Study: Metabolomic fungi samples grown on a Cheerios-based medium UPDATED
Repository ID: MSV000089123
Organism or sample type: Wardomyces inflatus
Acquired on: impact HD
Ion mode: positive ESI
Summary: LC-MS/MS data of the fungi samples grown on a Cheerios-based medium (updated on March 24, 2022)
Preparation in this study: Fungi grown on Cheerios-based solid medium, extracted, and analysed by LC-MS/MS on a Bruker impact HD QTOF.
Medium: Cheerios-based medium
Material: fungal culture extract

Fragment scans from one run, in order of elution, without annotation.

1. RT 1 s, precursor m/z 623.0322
[248.976,4]
[269.933,5]
[289.945,6]
[331.954,9]
[351.963,10]
[393.970,13]
[395.964,4]
[413.977,10]
[414.970,5]
[415.972,10]
[455.989,28]
[457.979,7]
[475.994,23]
[477.987,33]
[540.007,100]
[541.009,9]
[558.017,28]
[602.024,4]
[623.032,97]

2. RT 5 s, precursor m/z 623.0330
[329.954,5]
[331.954,12]
[351.953,4]
[353.958,5]
[393.969,15]
[413.976,7]
[415.973,9]
[455.986,13]
[475.994,18]
[477.000,4]
[477.989,27]
[478.995,6]
[540.005,79]
[541.011,9]
[558.019,24]
[559.023,5]
[623.031,100]

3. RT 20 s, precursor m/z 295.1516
[97.064,8]
[101.021,10]
[105.020,8]
[113.058,10]
[123.038,10]
[123.079,20]
[124.039,100]
[125.040,6]
[125.061,37]
[127.057,7]
[129.015,18]
[137.045,7]
[139.039,32]
[141.054,37]
[142.059,6]
[153.054,25]
[159.115,6]
[210.073,14]
[233.113,7]
[237.112,7]
[293.168,8]
[295.147,10]

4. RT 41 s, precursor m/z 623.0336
[125.991,7]
[186.966,4]
[287.950,4]
[289.942,4]
[291.940,4]
[331.952,5]
[351.961,8]
[353.960,4]
[371.964,4]
[373.970,4]
[393.971,18]
[413.977,6]
[414.975,4]
[415.973,10]
[455.986,12]
[457.986,5]
[475.995,14]
[477.990,31]
[540.005,81]
[541.016,7]
[558.016,24]
[623.033,100]

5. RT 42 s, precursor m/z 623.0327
[289.941,5]
[291.944,4]
[331.951,10]
[351.960,4]
[353.958,4]
[373.963,4]
[393.970,22]
[413.977,9]
[415.971,11]
[455.989,19]
[457.984,7]
[475.991,10]
[477.991,30]
[540.004,67]
[541.004,8]
[558.015,30]
[623.032,100]

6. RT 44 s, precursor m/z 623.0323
[269.940,5]
[287.946,4]
[289.944,8]
[291.935,7]
[329.957,5]
[331.952,4]
[351.962,6]
[393.973,15]
[413.976,16]
[415.970,12]
[455.989,13]
[457.982,4]
[475.997,22]
[477.990,26]
[478.982,4]
[494.004,4]
[540.006,75]
[541.009,5]
[558.016,27]
[559.021,5]
[602.028,3]
[623.032,100]

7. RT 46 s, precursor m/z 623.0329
[269.938,3]
[287.946,3]
[289.942,4]
[290.924,3]
[291.937,5]
[329.957,4]
[331.949,6]
[351.957,4]
[352.945,3]
[373.960,3]
[393.971,13]
[413.975,7]
[415.970,9]
[455.988,13]
[457.984,3]
[475.993,15]
[477.990,21]
[478.984,4]
[540.006,72]
[541.010,8]
[558.022,20]
[623.031,100]

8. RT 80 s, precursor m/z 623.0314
[269.935,4]
[291.937,5]
[331.948,10]
[333.950,5]
[351.958,8]
[393.966,14]
[395.963,5]
[413.979,12]
[415.971,10]
[455.988,19]
[457.987,5]
[475.995,18]
[477.988,30]
[540.006,86]
[541.009,12]
[558.015,30]
[602.017,4]
[623.032,100]

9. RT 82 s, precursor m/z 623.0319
[185.947,4]
[204.973,4]
[287.946,4]
[289.943,6]
[290.927,4]
[311.947,4]
[331.955,6]
[351.958,9]
[393.970,15]
[413.977,9]
[415.972,15]
[455.986,17]
[475.997,24]
[477.988,35]
[540.007,85]
[541.007,13]
[558.014,25]
[559.018,6]
[623.033,100]

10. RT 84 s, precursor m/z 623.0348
[269.935,5]
[289.943,4]
[311.947,4]
[329.962,6]
[331.955,8]
[333.948,4]
[351.958,5]
[393.969,18]
[413.979,8]
[415.972,12]
[455.990,11]
[457.984,6]
[475.990,19]
[477.990,28]
[478.987,6]
[540.006,78]
[541.009,14]
[558.018,26]
[623.035,100]

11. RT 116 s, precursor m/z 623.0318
[245.938,4]
[247.932,4]
[289.941,10]
[290.927,4]
[329.960,4]
[331.953,7]
[333.951,7]
[351.960,8]
[352.947,5]
[393.971,10]
[413.976,10]
[415.972,9]
[455.987,13]
[457.978,5]
[475.995,16]
[477.988,24]
[478.983,4]
[540.006,84]
[541.002,9]
[558.017,26]
[559.024,4]
[623.032,100]

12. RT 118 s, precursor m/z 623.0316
[267.938,5]
[269.937,4]
[289.946,5]
[311.947,4]
[331.953,12]
[351.960,8]
[393.971,28]
[413.975,8]
[415.974,5]
[455.988,12]
[457.982,7]
[475.992,17]
[477.989,30]
[478.992,4]
[540.007,70]
[541.010,10]
[558.014,23]
[559.028,3]
[623.032,100]

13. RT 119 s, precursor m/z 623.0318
[287.951,5]
[289.944,10]
[309.951,4]
[331.956,7]
[333.949,6]
[351.961,10]
[353.950,6]
[373.965,7]
[391.973,5]
[393.972,15]
[394.970,4]
[413.977,9]
[415.971,13]
[455.984,11]
[457.982,5]
[475.995,22]
[477.989,30]
[478.991,5]
[540.007,84]
[541.005,13]
[558.018,27]
[623.032,100]

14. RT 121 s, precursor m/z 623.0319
[269.932,4]
[289.945,6]
[331.955,13]
[351.958,5]
[373.968,8]
[393.971,10]
[413.975,8]
[414.983,4]
[415.972,7]
[455.988,13]
[475.991,19]
[477.991,22]
[478.986,4]
[540.006,77]
[541.015,9]
[558.019,28]
[559.014,5]
[623.034,100]

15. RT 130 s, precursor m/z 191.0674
[77.036,3]
[91.053,3]
[104.049,6]
[105.034,9]
[118.064,5]
[120.043,7]
[128.052,4]
[132.044,7]
[146.025,4]
[146.060,100]
[147.064,14]
[148.039,4]
[174.055,26]

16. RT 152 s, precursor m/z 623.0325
[269.934,5]
[289.941,6]
[331.953,7]
[351.973,6]
[391.979,5]
[393.970,17]
[413.977,12]
[415.972,12]
[455.988,15]
[457.981,5]
[475.995,18]
[477.989,26]
[478.994,6]
[540.005,81]
[541.000,9]
[558.018,32]
[559.021,4]
[623.032,100]

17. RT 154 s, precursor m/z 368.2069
[93.069,3]
[98.060,5]
[113.082,19]
[121.063,3]
[133.104,3]
[161.097,5]
[173.099,3]
[181.083,6]
[238.146,3]
[250.144,5]
[266.139,29]
[294.171,46]
[295.178,81]
[296.182,10]
[297.186,4]
[308.183,6]
[322.197,7]
[350.194,9]
[351.199,5]
[368.207,100]

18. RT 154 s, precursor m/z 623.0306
[329.962,4]
[331.957,6]
[333.949,4]
[351.959,7]
[353.956,4]
[373.964,5]
[393.969,17]
[413.978,14]
[415.972,7]
[455.986,15]
[457.981,6]
[475.997,15]
[477.989,26]
[540.006,76]
[541.012,7]
[558.016,24]
[559.012,5]
[623.031,100]

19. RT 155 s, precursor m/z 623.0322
[125.989,4]
[269.937,4]
[289.942,4]
[291.938,4]
[311.949,3]
[331.952,4]
[333.950,6]
[351.960,6]
[353.951,5]
[393.971,16]
[413.978,12]
[415.971,13]
[455.992,16]
[457.988,3]
[475.993,23]
[477.986,26]
[540.007,80]
[541.011,6]
[558.015,32]
[559.021,4]
[623.032,100]

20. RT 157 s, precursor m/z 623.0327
[167.999,4]
[289.944,5]
[331.952,12]
[351.956,5]
[352.952,4]
[353.958,5]
[393.968,12]
[413.977,10]
[415.970,10]
[455.984,17]
[457.989,6]
[475.993,21]
[477.988,24]
[540.007,83]
[541.006,12]
[558.017,37]
[559.018,7]
[623.031,100]

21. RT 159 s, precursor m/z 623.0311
[269.935,4]
[289.941,5]
[295.119,3]
[331.951,8]
[337.105,3]
[351.961,6]
[393.967,13]
[413.974,11]
[415.971,11]
[455.985,13]
[457.985,4]
[475.996,15]
[477.987,27]
[540.004,71]
[541.007,11]
[558.016,25]
[623.031,100]

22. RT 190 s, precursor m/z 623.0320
[269.932,5]
[287.954,5]
[289.943,6]
[290.929,5]
[329.955,6]
[331.955,13]
[351.957,5]
[391.973,5]
[393.969,20]
[395.971,5]
[413.975,14]
[415.970,12]
[455.987,14]
[457.985,6]
[475.995,22]
[477.986,35]
[478.988,8]
[540.006,78]
[541.006,14]
[558.018,29]
[559.019,4]
[623.031,100]

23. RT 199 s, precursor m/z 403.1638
[163.060,5]
[214.123,9]
[234.089,10]
[235.096,9]
[261.077,100]
[262.083,41]
[263.091,22]
[264.099,8]
[278.104,8]
[280.083,7]
[289.072,84]
[290.077,21]
[291.084,5]
[306.098,12]
[307.101,5]
[318.075,12]
[319.082,6]
[334.093,44]
[335.098,13]
[336.107,4]
[360.146,4]
[386.161,6]

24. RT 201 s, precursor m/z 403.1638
[148.038,11]
[190.050,12]
[203.070,23]
[214.121,12]
[231.064,14]
[234.089,11]
[235.097,14]
[261.076,100]
[262.083,40]
[263.091,31]
[278.103,11]
[289.071,84]
[290.077,20]
[306.098,10]
[308.091,19]
[318.077,11]
[320.114,13]
[334.093,39]
[335.099,12]
[350.103,65]
[351.105,11]
[368.114,12]

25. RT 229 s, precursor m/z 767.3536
[123.041,13]
[137.058,11]
[181.081,9]
[209.081,18]
[211.091,16]
[217.125,8]
[271.115,11]
[327.137,7]
[345.146,8]
[403.166,8]
[409.187,7]
[467.167,40]
[555.248,8]
[609.298,15]
[713.325,14]
[731.336,100]
[732.334,47]
[733.337,19]
[749.342,33]
[750.353,14]
[751.348,9]
[767.358,21]

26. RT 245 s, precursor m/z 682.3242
[410.177,8]
[411.202,6]
[451.224,7]
[494.206,6]
[526.249,3]
[528.228,5]
[537.214,5]
[538.227,4]
[554.239,3]
[582.235,100]
[583.238,38]
[584.241,11]
[585.242,3]
[613.255,4]
[634.305,8]
[635.305,3]
[636.281,4]
[650.297,3]
[651.306,90]
[652.309,38]
[653.314,10]
[682.322,16]

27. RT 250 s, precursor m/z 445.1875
[67.054,8]
[95.048,100]
[95.085,6]
[96.052,9]
[123.041,6]
[123.079,6]
[125.058,5]
[137.058,5]
[153.053,8]
[163.039,13]
[179.070,6]
[181.048,77]
[181.085,22]
[182.053,8]
[189.089,9]
[192.075,6]
[207.066,13]
[207.102,10]
[221.116,6]
[231.104,13]
[249.112,76]
[250.113,10]

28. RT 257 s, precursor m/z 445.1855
[67.054,8]
[95.049,100]
[96.052,10]
[135.043,5]
[137.059,3]
[153.054,5]
[163.039,8]
[175.074,4]
[179.070,14]
[181.049,76]
[181.086,17]
[182.052,10]
[189.091,7]
[191.070,4]
[203.106,8]
[207.064,16]
[207.101,7]
[221.117,4]
[231.100,11]
[245.080,5]
[249.112,100]
[250.115,15]

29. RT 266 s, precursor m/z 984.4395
[223.097,2]
[287.164,100]
[288.168,18]
[334.093,15]
[335.100,10]
[336.105,3]
[366.118,3]
[403.163,87]
[404.169,23]
[405.170,5]
[434.183,83]
[435.186,24]
[436.186,3]

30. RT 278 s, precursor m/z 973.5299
[151.039,7]
[183.064,13]
[185.132,4]
[215.179,7]
[225.163,11]
[226.171,4]
[243.174,39]
[244.178,8]
[245.184,5]
[251.126,5]
[349.217,5]
[367.227,8]
[377.212,7]
[395.221,30]
[396.224,8]
[409.237,16]
[410.242,7]
[427.249,100]
[428.251,30]
[429.252,5]
[487.269,18]
[488.274,5]
